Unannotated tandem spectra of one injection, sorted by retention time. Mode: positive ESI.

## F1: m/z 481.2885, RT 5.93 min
355.2156 : 48, 356.2191 : 12, 481.2884 : 100

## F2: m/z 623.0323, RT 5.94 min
331.9435 : 9, 393.9630 : 17, 413.9723 : 13, 415.9642 : 11, 455.9826 : 13, 475.9906 : 20, 477.9859 : 30, 540.0044 : 83, 558.0138 : 27, 623.0320 : 100

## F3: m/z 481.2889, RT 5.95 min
355.2161 : 50, 356.2187 : 11, 357.2229 : 2, 373.2286 : 2, 481.2888 : 100

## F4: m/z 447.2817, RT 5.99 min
95.0591 : 11, 123.0549 : 7, 189.1111 : 9, 259.2272 : 8, 293.2298 : 7, 383.2888 : 21, 384.2918 : 8, 445.2628 : 17, 445.3239 : 15, 447.2828 : 100

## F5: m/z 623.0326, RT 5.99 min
331.9445 : 10, 393.9623 : 20, 413.9699 : 12, 415.9668 : 12, 455.9843 : 17, 475.9901 : 19, 477.9834 : 27, 540.0047 : 86, 558.0146 : 26, 623.0311 : 100

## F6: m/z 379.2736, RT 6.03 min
81.0411 : 16, 95.0583 : 15, 145.0779 : 12, 157.0801 : 89, 158.0832 : 22, 159.0959 : 50, 211.1314 : 22, 225.1455 : 11, 377.3056 : 14, 379.2731 : 100

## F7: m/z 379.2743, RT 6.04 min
95.0584 : 8, 157.0792 : 69, 158.0820 : 8, 159.0944 : 25, 171.0937 : 10, 223.1289 : 8, 250.1542 : 14, 339.2113 : 8, 377.3127 : 16, 379.2707 : 100

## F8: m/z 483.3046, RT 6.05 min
140.0483 : 4, 142.0274 : 6, 168.0432 : 3, 172.0753 : 4, 200.0731 : 12, 357.2319 : 43, 358.2363 : 10, 456.3624 : 2, 481.2836 : 10, 483.3041 : 100

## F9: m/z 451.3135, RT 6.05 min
150.0443 : 32, 151.0489 : 7, 324.2292 : 18, 325.2397 : 5, 337.2621 : 5, 342.2399 : 6, 343.2534 : 5, 448.2859 : 11, 449.2965 : 93, 451.3120 : 100

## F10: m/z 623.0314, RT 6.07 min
393.9633 : 15, 413.9724 : 8, 415.9684 : 10, 455.9798 : 14, 475.9898 : 17, 477.9859 : 29, 540.0043 : 80, 541.0065 : 8, 558.0164 : 22, 623.0329 : 100

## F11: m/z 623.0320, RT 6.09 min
393.9637 : 24, 413.9695 : 14, 415.9661 : 11, 455.9819 : 16, 475.9908 : 21, 477.9852 : 35, 540.0034 : 86, 541.0062 : 9, 558.0168 : 33, 623.0320 : 100

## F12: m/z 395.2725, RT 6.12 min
93.0414 : 7, 107.0618 : 11, 124.9980 : 12, 135.0945 : 9, 152.9948 : 8, 173.0750 : 8, 193.1032 : 9, 241.0730 : 23, 269.0674 : 100, 270.0719 : 15

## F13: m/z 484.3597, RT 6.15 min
114.0283 : 18, 140.0476 : 35, 142.0268 : 75, 172.0767 : 15, 198.0576 : 11, 200.0737 : 46, 424.3352 : 25, 456.3640 : 77, 457.3675 : 31, 484.3582 : 100

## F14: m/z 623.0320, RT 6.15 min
331.9448 : 7, 393.9613 : 15, 413.9682 : 9, 415.9669 : 11, 455.9814 : 12, 475.9890 : 18, 477.9849 : 32, 540.0042 : 82, 558.0134 : 25, 623.0320 : 100

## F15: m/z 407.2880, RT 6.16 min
111.0544 : 13, 189.0708 : 24, 243.1222 : 19, 249.1138 : 14, 257.1396 : 19, 281.1404 : 68, 282.1479 : 97, 283.1558 : 100, 284.1602 : 19, 407.2884 : 33

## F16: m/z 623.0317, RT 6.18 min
331.9438 : 10, 393.9630 : 16, 413.9730 : 10, 415.9666 : 13, 455.9828 : 17, 475.9895 : 18, 477.9858 : 36, 540.0052 : 87, 558.0148 : 24, 623.0305 : 100

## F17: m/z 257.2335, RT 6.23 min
83.0546 : 46, 89.0336 : 28, 91.0275 : 45, 154.9489 : 28, 211.0615 : 100, 212.2243 : 32, 214.0470 : 64, 227.0554 : 39, 229.0684 : 64, 239.0588 : 53

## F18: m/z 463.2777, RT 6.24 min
355.2153 : 30, 356.2180 : 8, 357.2210 : 2, 373.2257 : 1, 463.2770 : 100

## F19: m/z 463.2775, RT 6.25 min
131.0229 : 1, 355.2159 : 35, 356.2184 : 9, 357.2233 : 1, 463.2770 : 100

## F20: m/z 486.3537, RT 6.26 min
109.0390 : 11, 142.0265 : 13, 149.1100 : 39, 163.1275 : 10, 191.0885 : 23, 219.1933 : 17, 245.1391 : 16, 315.2213 : 100, 316.2232 : 25, 484.3590 : 15

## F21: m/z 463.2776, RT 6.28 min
355.2157 : 37, 356.2193 : 8, 357.2235 : 2, 463.2772 : 100

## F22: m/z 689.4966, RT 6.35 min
269.0692 : 5, 279.2204 : 11, 353.2232 : 14, 354.2153 : 5, 381.2361 : 5, 409.2530 : 9, 634.2205 : 4, 686.4706 : 10, 687.4736 : 17, 689.4974 : 100

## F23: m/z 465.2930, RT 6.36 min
131.0218 : 1, 355.2172 : 2, 357.2307 : 31, 358.2346 : 6, 375.2467 : 1, 381.2303 : 3, 382.2281 : 1, 451.3132 : 5, 463.2817 : 6, 465.2922 : 100

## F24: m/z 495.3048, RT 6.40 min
86.0680 : 7, 133.9941 : 4, 154.9861 : 6, 337.2607 : 6, 355.2153 : 62, 356.2247 : 8, 433.3050 : 4, 493.3150 : 9, 495.3041 : 100

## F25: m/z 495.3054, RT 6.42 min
81.0393 : 5, 337.2626 : 4, 355.2156 : 73, 356.2188 : 18, 463.2803 : 7, 493.3296 : 5, 495.3018 : 100

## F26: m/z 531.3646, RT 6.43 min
195.0824 : 11, 229.1263 : 3, 269.0673 : 32, 270.0738 : 5, 281.0713 : 17, 282.0679 : 4, 337.2678 : 10, 405.1270 : 17, 406.1305 : 4, 531.3628 : 100

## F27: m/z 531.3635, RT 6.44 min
195.0805 : 27, 251.1127 : 10, 269.0675 : 25, 270.0731 : 7, 281.0691 : 21, 337.2625 : 8, 405.1253 : 11, 406.1400 : 5, 529.3889 : 4, 531.3615 : 100

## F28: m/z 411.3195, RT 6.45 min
121.0414 : 20, 135.0573 : 63, 173.0760 : 20, 175.0922 : 14, 187.0927 : 12, 191.0873 : 26, 229.1437 : 21, 353.2753 : 100, 354.2791 : 22, 411.3160 : 34

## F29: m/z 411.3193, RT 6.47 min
121.0399 : 23, 135.0569 : 87, 173.0756 : 30, 191.0878 : 31, 227.1273 : 14, 229.1423 : 23, 269.1763 : 11, 353.2751 : 100, 354.2775 : 27, 411.3183 : 35

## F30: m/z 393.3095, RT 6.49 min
195.0957 : 4, 211.1275 : 5, 235.1270 : 5, 241.0716 : 14, 242.0798 : 4, 268.1672 : 7, 269.0676 : 100, 270.0712 : 19, 375.2941 : 12, 376.2938 : 4

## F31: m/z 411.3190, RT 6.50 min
121.0404 : 18, 135.0568 : 100, 173.0762 : 18, 191.0880 : 25, 227.1256 : 14, 229.1421 : 32, 269.1776 : 10, 353.2737 : 93, 354.2776 : 30, 411.3168 : 26

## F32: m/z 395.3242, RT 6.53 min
209.1143 : 11, 235.1320 : 12, 241.0719 : 11, 249.1492 : 20, 250.1543 : 14, 251.1679 : 8, 269.0677 : 100, 270.0692 : 31, 375.2949 : 35, 376.2957 : 10

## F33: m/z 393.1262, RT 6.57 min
215.0537 : 3, 241.0706 : 11, 251.1622 : 4, 269.0678 : 100, 270.0687 : 12, 333.1874 : 3, 391.2010 : 3

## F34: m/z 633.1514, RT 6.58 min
101.0344 : 2, 224.0493 : 2, 337.2663 : 2, 355.0636 : 3, 356.0586 : 2, 357.0570 : 5, 365.0956 : 2, 373.0954 : 2, 631.4234 : 2, 633.1502 : 100

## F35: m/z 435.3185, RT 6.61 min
132.9635 : 12, 133.0755 : 4, 154.9861 : 4, 245.2104 : 4, 329.1954 : 16, 337.2622 : 6, 338.2671 : 3, 365.0956 : 4, 433.2976 : 5, 435.3177 : 100

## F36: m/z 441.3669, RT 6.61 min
81.0408 : 6, 107.0584 : 6, 119.0606 : 7, 133.0786 : 12, 147.0927 : 11, 161.1093 : 5, 189.1450 : 29, 235.1526 : 100, 236.1569 : 19, 441.3628 : 14

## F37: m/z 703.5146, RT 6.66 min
319.2110 : 3, 365.0977 : 3, 367.2394 : 28, 368.2395 : 9, 423.2665 : 8, 602.5345 : 3, 604.4307 : 3, 701.3793 : 3, 701.5042 : 9, 703.5126 : 100

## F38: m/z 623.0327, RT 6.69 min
331.9462 : 12, 393.9627 : 20, 413.9706 : 14, 415.9646 : 14, 455.9809 : 25, 475.9897 : 18, 477.9863 : 40, 540.0042 : 96, 558.0159 : 38, 623.0322 : 100

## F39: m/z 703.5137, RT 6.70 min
262.2390 : 15, 276.2566 : 11, 335.2012 : 3, 365.0930 : 4, 367.2374 : 21, 368.2397 : 7, 423.2629 : 7, 502.4607 : 8, 701.4897 : 7, 703.5169 : 100

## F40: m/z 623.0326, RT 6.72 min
393.9632 : 18, 413.9707 : 13, 415.9674 : 15, 455.9829 : 18, 475.9899 : 21, 477.9847 : 37, 540.0030 : 94, 541.0040 : 11, 558.0153 : 26, 623.0322 : 100

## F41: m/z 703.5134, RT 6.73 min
248.2212 : 6, 262.2400 : 8, 276.2567 : 5, 277.2566 : 5, 365.0970 : 16, 367.2377 : 6, 423.2607 : 8, 603.5401 : 6, 701.4979 : 14, 703.5153 : 100

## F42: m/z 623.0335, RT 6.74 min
331.9440 : 13, 393.9620 : 21, 413.9732 : 13, 415.9657 : 16, 455.9828 : 18, 475.9904 : 22, 477.9848 : 36, 540.0037 : 98, 558.0154 : 28, 623.0328 : 100

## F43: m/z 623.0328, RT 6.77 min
331.9428 : 12, 393.9631 : 20, 413.9711 : 12, 415.9667 : 14, 455.9834 : 13, 475.9888 : 17, 477.9853 : 30, 540.0028 : 84, 558.0134 : 28, 623.0314 : 100

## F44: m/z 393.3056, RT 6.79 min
123.0562 : 3, 149.0020 : 20, 157.0793 : 3, 241.0730 : 14, 241.1468 : 3, 242.0720 : 8, 269.0663 : 100, 270.0705 : 21, 271.0717 : 4

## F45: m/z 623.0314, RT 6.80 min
393.9644 : 17, 413.9673 : 9, 415.9655 : 8, 455.9830 : 15, 475.9915 : 14, 477.9847 : 28, 540.0031 : 76, 541.0049 : 7, 558.0143 : 27, 623.0305 : 100

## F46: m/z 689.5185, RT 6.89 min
82.9176 : 3, 121.0845 : 3, 184.9553 : 3, 437.2047 : 4, 573.4808 : 4, 686.4554 : 4, 687.4089 : 4, 687.4891 : 4, 689.5197 : 100

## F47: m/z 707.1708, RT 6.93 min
184.9616 : 1, 223.0462 : 2, 355.0621 : 1, 356.0633 : 2, 357.0583 : 3, 367.2398 : 1, 373.0960 : 1, 705.4575 : 1, 705.5316 : 9, 707.1699 : 100

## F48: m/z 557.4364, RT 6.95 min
124.0181 : 12, 175.0432 : 6, 184.9561 : 6, 269.0683 : 9, 365.0953 : 5, 557.4359 : 100

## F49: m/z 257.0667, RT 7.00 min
124.0143 : 3, 140.0157 : 3, 154.0542 : 3, 211.0586 : 10, 213.2251 : 5, 214.0419 : 6, 229.0694 : 6, 257.0664 : 100

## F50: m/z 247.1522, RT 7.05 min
107.0332 : 13, 110.0811 : 5, 124.0624 : 100, 125.0635 : 6, 148.0631 : 23, 165.0928 : 9

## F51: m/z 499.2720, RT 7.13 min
105.0431 : 6, 122.0701 : 5, 154.9465 : 5, 162.8835 : 7, 184.8679 : 14, 184.9605 : 9, 218.0556 : 5, 497.3792 : 11, 499.2731 : 100

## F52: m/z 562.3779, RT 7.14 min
86.0673 : 100, 87.0715 : 14, 281.2813 : 8, 282.2685 : 18, 310.3031 : 20, 327.3279 : 11, 559.3901 : 10, 559.4630 : 11, 559.5161 : 75, 560.5167 : 21

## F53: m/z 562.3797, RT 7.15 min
86.0674 : 100, 87.0714 : 9, 282.2671 : 26, 310.2988 : 16, 327.3236 : 9, 499.2744 : 14, 559.4134 : 6, 559.4600 : 6, 559.5154 : 36, 560.5118 : 15

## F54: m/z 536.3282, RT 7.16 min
253.0270 : 63, 282.2650 : 58, 283.2708 : 21, 299.2984 : 14, 309.0934 : 83, 310.0979 : 19, 365.0972 : 23, 365.1594 : 100, 366.1649 : 35, 499.2710 : 57

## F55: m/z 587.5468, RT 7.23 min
123.0173 : 2, 184.9608 : 3, 190.8832 : 2, 284.7982 : 1, 365.1025 : 3, 459.3209 : 2, 558.0185 : 2, 585.5341 : 2, 587.5493 : 100

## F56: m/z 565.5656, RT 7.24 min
86.0679 : 17, 281.2834 : 23, 282.2666 : 100, 283.2687 : 20, 299.2939 : 37, 309.3147 : 23, 310.3008 : 78, 311.3025 : 40, 327.3255 : 32, 565.5624 : 16

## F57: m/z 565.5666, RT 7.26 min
281.2812 : 24, 282.2668 : 100, 283.2703 : 20, 299.2925 : 26, 309.3148 : 20, 310.3015 : 73, 311.3033 : 24, 327.3276 : 24, 328.3319 : 7, 565.5618 : 12

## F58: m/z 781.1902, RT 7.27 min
105.0451 : 3, 184.0534 : 14, 207.9736 : 3, 328.8496 : 3, 355.0662 : 3, 356.0655 : 3, 365.0997 : 6, 778.5666 : 3, 779.4205 : 3, 781.1894 : 100

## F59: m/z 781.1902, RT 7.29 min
184.0540 : 3, 223.0486 : 2, 299.0500 : 3, 355.0572 : 4, 356.0596 : 4, 357.0583 : 7, 359.0210 : 2, 361.0150 : 3, 777.5698 : 2, 781.1915 : 100

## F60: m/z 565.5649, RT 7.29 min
281.2823 : 14, 282.2675 : 78, 283.2706 : 19, 299.2946 : 23, 300.2955 : 8, 309.3146 : 12, 310.3008 : 100, 311.3043 : 21, 327.3280 : 21, 328.3278 : 8

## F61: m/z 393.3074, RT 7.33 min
105.0461 : 10, 109.0772 : 6, 197.1131 : 6, 241.0688 : 14, 253.1468 : 15, 268.1687 : 45, 269.0681 : 100, 269.1717 : 14, 270.0694 : 17, 393.3074 : 19

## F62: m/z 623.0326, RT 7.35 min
331.9436 : 11, 351.9508 : 11, 393.9637 : 19, 415.9663 : 10, 455.9822 : 19, 475.9893 : 17, 477.9859 : 28, 540.0024 : 94, 558.0172 : 29, 623.0314 : 100

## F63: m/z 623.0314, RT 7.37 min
393.9638 : 13, 413.9752 : 14, 415.9666 : 12, 455.9802 : 21, 475.9882 : 22, 477.9847 : 36, 540.0025 : 82, 541.0069 : 10, 558.0140 : 30, 623.0317 : 100

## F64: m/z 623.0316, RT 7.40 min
331.9427 : 9, 393.9663 : 13, 413.9701 : 16, 415.9672 : 12, 455.9815 : 15, 475.9913 : 22, 477.9855 : 42, 540.0048 : 98, 558.0150 : 32, 623.0317 : 100

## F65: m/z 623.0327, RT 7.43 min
351.9509 : 7, 393.9635 : 18, 413.9704 : 9, 415.9636 : 10, 455.9825 : 11, 475.9905 : 14, 477.9848 : 34, 540.0042 : 73, 558.0148 : 25, 623.0310 : 100

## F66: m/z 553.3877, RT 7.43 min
121.0780 : 6, 186.0650 : 5, 282.2699 : 5, 313.1707 : 100, 314.1709 : 20, 315.1654 : 8, 550.6267 : 57, 551.3531 : 83, 551.6295 : 30, 553.3890 : 39

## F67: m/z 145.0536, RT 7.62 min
62.8990 : 5, 64.8967 : 6, 86.0676 : 5, 98.0684 : 7, 116.9470 : 5, 121.9407 : 17, 128.0260 : 100, 129.0233 : 23, 131.9379 : 8, 145.0544 : 28

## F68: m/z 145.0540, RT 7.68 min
62.8976 : 8, 103.9290 : 6, 105.0201 : 3, 121.9435 : 13, 128.0253 : 100, 129.0229 : 10, 131.9377 : 4, 145.0535 : 12

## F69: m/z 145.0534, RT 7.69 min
62.8974 : 21, 64.8958 : 8, 121.9429 : 7, 128.0251 : 100, 129.0218 : 33, 131.9386 : 5, 145.0543 : 29

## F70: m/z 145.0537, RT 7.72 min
62.8977 : 13, 64.8946 : 5, 70.0359 : 6, 119.0264 : 5, 121.9399 : 11, 128.0252 : 100, 129.0275 : 18, 131.9380 : 8, 145.0535 : 21

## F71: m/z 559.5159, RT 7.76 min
86.0672 : 6, 122.0744 : 7, 133.9965 : 9, 184.9601 : 9, 205.0495 : 5, 218.0604 : 7, 237.1006 : 5, 365.1001 : 6, 557.4385 : 13, 559.5175 : 100

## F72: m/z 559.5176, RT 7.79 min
105.0422 : 4, 162.0293 : 6, 164.8929 : 4, 183.0434 : 4, 184.9624 : 8, 195.0752 : 4, 298.9915 : 4, 365.1089 : 5, 557.4416 : 14, 559.5176 : 100

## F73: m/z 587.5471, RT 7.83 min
123.0157 : 2, 161.9958 : 3, 176.0495 : 6, 184.9622 : 3, 200.9958 : 2, 365.0966 : 5, 558.0203 : 4, 585.4952 : 3, 585.5474 : 3, 587.5483 : 100

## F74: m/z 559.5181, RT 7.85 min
80.9159 : 5, 86.0671 : 10, 123.0154 : 5, 133.9967 : 7, 154.9454 : 4, 176.0449 : 4, 365.0992 : 5, 557.4359 : 18, 559.5148 : 100

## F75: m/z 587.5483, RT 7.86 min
80.9193 : 3, 105.0424 : 4, 169.0616 : 5, 176.0452 : 5, 184.8688 : 4, 184.9593 : 4, 192.9890 : 3, 365.0979 : 6, 585.5281 : 3, 587.5496 : 100

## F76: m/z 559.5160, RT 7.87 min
132.9664 : 3, 162.0277 : 5, 176.0426 : 5, 237.0900 : 4, 351.1661 : 4, 361.1283 : 5, 503.3229 : 4, 557.4341 : 7, 557.4819 : 7, 559.5162 : 100

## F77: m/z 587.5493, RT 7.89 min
122.0705 : 6, 176.0446 : 3, 184.9600 : 7, 234.0691 : 4, 365.0991 : 4, 475.9875 : 3, 501.3160 : 3, 519.3317 : 3, 585.5275 : 3, 587.5478 : 100

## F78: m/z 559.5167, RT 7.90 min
86.0685 : 6, 89.0321 : 6, 123.0218 : 4, 158.9418 : 3, 162.0272 : 5, 176.0482 : 5, 184.9597 : 7, 192.9884 : 4, 557.4364 : 14, 559.5169 : 100

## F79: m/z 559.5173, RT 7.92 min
176.0466 : 4, 184.9607 : 10, 192.9911 : 6, 252.9456 : 6, 319.2133 : 4, 333.1291 : 4, 343.2076 : 5, 346.9651 : 5, 557.4360 : 19, 559.5154 : 100

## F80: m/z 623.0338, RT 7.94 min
331.9410 : 8, 393.9612 : 13, 413.9731 : 12, 415.9658 : 10, 455.9811 : 19, 475.9861 : 15, 477.9849 : 29, 540.0043 : 72, 558.0144 : 29, 623.0340 : 100

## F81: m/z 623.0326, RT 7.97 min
393.9638 : 11, 413.9714 : 8, 415.9641 : 15, 455.9792 : 12, 475.9900 : 20, 477.9833 : 34, 540.0041 : 87, 541.0055 : 16, 558.0167 : 31, 623.0319 : 100

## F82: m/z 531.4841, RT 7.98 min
162.0292 : 4, 184.9611 : 4, 204.0446 : 4, 269.0664 : 8, 281.0622 : 8, 336.7919 : 4, 365.0993 : 15, 529.3609 : 6, 529.4084 : 6, 531.4844 : 100

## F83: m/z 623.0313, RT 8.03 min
176.0450 : 10, 331.9396 : 10, 393.9620 : 21, 413.9718 : 11, 455.9840 : 16, 475.9905 : 16, 477.9863 : 31, 540.0063 : 100, 558.0159 : 22, 623.0297 : 91

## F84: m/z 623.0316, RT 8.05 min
393.9668 : 17, 413.9716 : 14, 415.9667 : 14, 455.9865 : 15, 475.9888 : 16, 477.9840 : 37, 540.0034 : 85, 541.0120 : 11, 558.0154 : 22, 623.0306 : 100

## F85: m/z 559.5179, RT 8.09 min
105.0442 : 3, 162.0285 : 4, 176.0443 : 5, 184.9616 : 7, 192.9892 : 4, 204.0405 : 3, 245.0978 : 3, 365.1002 : 5, 557.4341 : 8, 559.5146 : 100

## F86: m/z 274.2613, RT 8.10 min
70.0334 : 5, 88.0492 : 15, 91.0242 : 6, 106.0626 : 8, 212.2222 : 6, 230.1202 : 7, 230.2321 : 5, 254.2350 : 9, 256.2469 : 17, 274.2607 : 100

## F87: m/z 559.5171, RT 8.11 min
162.0303 : 4, 195.0822 : 4, 355.1750 : 3, 557.3455 : 4, 557.4324 : 11, 557.4968 : 4, 559.5165 : 100

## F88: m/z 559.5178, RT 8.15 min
162.0296 : 9, 176.0471 : 6, 181.0653 : 5, 184.9598 : 14, 191.0112 : 5, 282.0580 : 4, 341.1977 : 4, 365.0942 : 5, 557.4356 : 11, 559.5151 : 100

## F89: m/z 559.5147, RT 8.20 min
86.0671 : 4, 162.0270 : 8, 175.0124 : 5, 177.0692 : 3, 184.9594 : 9, 205.0555 : 4, 255.1073 : 4, 365.0925 : 4, 557.4394 : 10, 559.5145 : 100

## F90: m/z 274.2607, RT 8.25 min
80.9167 : 5, 106.0597 : 12, 218.0895 : 5, 227.0516 : 6, 256.2519 : 19, 274.2606 : 100

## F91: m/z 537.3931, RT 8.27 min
162.0302 : 6, 179.0500 : 5, 184.8671 : 6, 184.9573 : 11, 282.2677 : 21, 283.2708 : 9, 284.2733 : 7, 299.2919 : 9, 365.0969 : 5, 537.3918 : 100

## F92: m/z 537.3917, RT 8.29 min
184.8701 : 3, 184.9602 : 7, 281.2809 : 4, 282.2654 : 9, 283.2719 : 4, 341.2034 : 4, 499.2693 : 3, 535.3193 : 4, 535.3807 : 4, 537.3918 : 100

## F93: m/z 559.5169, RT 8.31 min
123.0206 : 3, 162.0307 : 6, 184.9589 : 4, 191.0163 : 3, 192.9915 : 4, 195.0804 : 3, 346.9564 : 3, 557.4398 : 10, 557.5086 : 4, 559.5146 : 100

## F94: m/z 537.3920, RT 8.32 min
90.9479 : 2, 161.9920 : 2, 172.0098 : 2, 176.0461 : 4, 184.9598 : 4, 242.9327 : 2, 244.9235 : 2, 282.2667 : 16, 499.2708 : 2, 537.3928 : 100

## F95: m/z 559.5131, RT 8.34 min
133.9939 : 7, 176.0106 : 5, 176.0445 : 9, 179.0105 : 8, 184.9635 : 8, 277.1610 : 5, 341.1940 : 4, 365.1063 : 6, 557.4376 : 15, 559.5131 : 100

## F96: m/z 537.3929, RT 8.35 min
134.9812 : 1, 154.9469 : 1, 162.0293 : 3, 176.0465 : 3, 184.9615 : 5, 256.2467 : 1, 282.2665 : 7, 283.2693 : 2, 299.2946 : 2, 537.3914 : 100

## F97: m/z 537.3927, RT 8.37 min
133.9960 : 3, 162.0318 : 6, 176.0464 : 10, 184.9594 : 11, 282.2648 : 14, 283.2724 : 6, 311.2825 : 4, 341.1992 : 6, 365.1064 : 4, 537.3932 : 100

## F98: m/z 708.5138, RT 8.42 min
439.2000 : 11, 495.2629 : 62, 496.2670 : 21, 551.3275 : 74, 552.3275 : 31, 607.3900 : 100, 608.3972 : 40, 663.4537 : 52, 664.4550 : 46, 665.4684 : 11

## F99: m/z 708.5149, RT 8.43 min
439.1993 : 13, 495.2630 : 62, 496.2695 : 35, 551.3265 : 100, 552.3286 : 44, 607.3919 : 92, 608.3920 : 46, 663.4565 : 92, 664.4586 : 43, 665.4554 : 17

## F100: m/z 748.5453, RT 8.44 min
86.0676 : 100, 87.0723 : 8, 88.0817 : 7, 346.8681 : 6, 495.2709 : 11, 551.3303 : 15, 607.3906 : 9, 608.4002 : 8, 663.4524 : 18, 685.4384 : 6

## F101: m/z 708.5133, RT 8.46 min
439.2020 : 12, 495.2603 : 92, 496.2681 : 25, 551.3268 : 97, 552.3289 : 36, 607.3904 : 100, 608.3934 : 47, 663.4550 : 72, 664.4584 : 37, 665.4584 : 11

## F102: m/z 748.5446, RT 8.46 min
86.0678 : 100, 87.0726 : 10, 176.0461 : 8, 184.9603 : 10, 365.0957 : 10, 551.3307 : 14, 607.3932 : 23, 663.4607 : 12, 685.4272 : 11, 686.4478 : 10

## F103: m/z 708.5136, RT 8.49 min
439.1982 : 14, 495.2627 : 86, 496.2634 : 21, 551.3275 : 90, 552.3298 : 45, 607.3906 : 100, 608.3940 : 53, 663.4557 : 70, 664.4566 : 51, 665.4612 : 14

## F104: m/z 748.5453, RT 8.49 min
86.0677 : 100, 87.0705 : 8, 88.0835 : 4, 184.9602 : 4, 495.2624 : 7, 551.3262 : 8, 607.3924 : 16, 608.3970 : 4, 663.4553 : 12, 685.4380 : 6

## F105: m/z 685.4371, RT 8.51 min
683.4351 : 3, 685.4366 : 100

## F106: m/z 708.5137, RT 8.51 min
439.1968 : 14, 495.2632 : 75, 496.2643 : 26, 551.3277 : 92, 552.3305 : 31, 607.3912 : 100, 608.3946 : 39, 663.4547 : 66, 664.4579 : 35, 665.4622 : 9

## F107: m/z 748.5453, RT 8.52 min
86.0679 : 100, 87.0715 : 9, 88.0823 : 5, 495.2652 : 10, 551.3312 : 10, 552.3299 : 5, 607.3928 : 11, 608.3920 : 5, 663.4560 : 10, 685.4341 : 6

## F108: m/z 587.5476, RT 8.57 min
162.0270 : 4, 172.0121 : 4, 175.0132 : 2, 184.9582 : 8, 216.9070 : 3, 242.9242 : 4, 365.0970 : 3, 519.3349 : 3, 585.4553 : 2, 587.5473 : 100

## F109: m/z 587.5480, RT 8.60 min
162.0281 : 4, 172.0140 : 5, 176.0464 : 8, 184.9596 : 13, 193.0632 : 4, 197.0638 : 3, 202.0313 : 3, 365.0997 : 4, 585.5171 : 6, 587.5493 : 100

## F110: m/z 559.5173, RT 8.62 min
133.9951 : 3, 175.0128 : 2, 176.0422 : 3, 184.9608 : 3, 224.9516 : 2, 242.9250 : 2, 346.9606 : 3, 365.0981 : 2, 557.4353 : 11, 559.5147 : 100

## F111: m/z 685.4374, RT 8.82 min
123.0164 : 4, 133.9969 : 6, 162.0282 : 8, 176.0437 : 8, 242.9185 : 5, 282.2714 : 5, 683.3746 : 4, 683.4349 : 50, 683.5657 : 5, 685.4403 : 100

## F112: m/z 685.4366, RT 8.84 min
160.0119 : 4, 176.0451 : 8, 184.9632 : 6, 191.0084 : 4, 226.9336 : 4, 280.9478 : 4, 437.1918 : 6, 683.3675 : 4, 683.4345 : 41, 685.4369 : 100

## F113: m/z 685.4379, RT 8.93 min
133.9943 : 7, 162.0286 : 6, 176.0461 : 12, 218.9026 : 5, 282.2687 : 6, 343.2100 : 4, 666.6541 : 4, 683.4354 : 54, 683.6453 : 10, 685.4368 : 100

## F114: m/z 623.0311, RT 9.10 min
351.9528 : 9, 393.9594 : 13, 413.9683 : 13, 415.9637 : 13, 455.9790 : 15, 475.9884 : 14, 477.9834 : 29, 540.0041 : 100, 558.0145 : 30, 623.0316 : 94

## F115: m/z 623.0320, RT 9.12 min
331.9457 : 13, 393.9654 : 17, 413.9696 : 18, 455.9854 : 14, 457.9856 : 11, 475.9889 : 22, 477.9837 : 31, 540.0041 : 97, 558.0180 : 27, 623.0331 : 100

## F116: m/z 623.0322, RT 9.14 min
331.9424 : 12, 393.9618 : 24, 413.9715 : 11, 415.9667 : 11, 455.9832 : 15, 475.9913 : 19, 477.9882 : 26, 540.0020 : 79, 558.0161 : 33, 623.0334 : 100

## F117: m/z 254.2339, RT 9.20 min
69.0403 : 8, 95.0594 : 6, 114.1038 : 4, 123.0908 : 7, 128.1207 : 10, 156.1543 : 7, 212.2212 : 100, 213.0903 : 5, 213.2231 : 11, 254.2305 : 13

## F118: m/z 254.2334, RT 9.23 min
83.0562 : 8, 100.0860 : 5, 109.0741 : 9, 114.0997 : 5, 151.1269 : 5, 156.1517 : 6, 172.0635 : 4, 212.2206 : 100, 213.2229 : 11, 254.2307 : 11

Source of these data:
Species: Pycnoporellus fulgens
Instrument: impact HD
Study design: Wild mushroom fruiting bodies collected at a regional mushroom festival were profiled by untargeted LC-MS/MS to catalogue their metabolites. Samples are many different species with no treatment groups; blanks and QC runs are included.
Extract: methanol
Setting: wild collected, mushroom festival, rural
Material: mushroom fruiting body tissue
Study: Mount Pisgah Mushrooms 2019 Samples
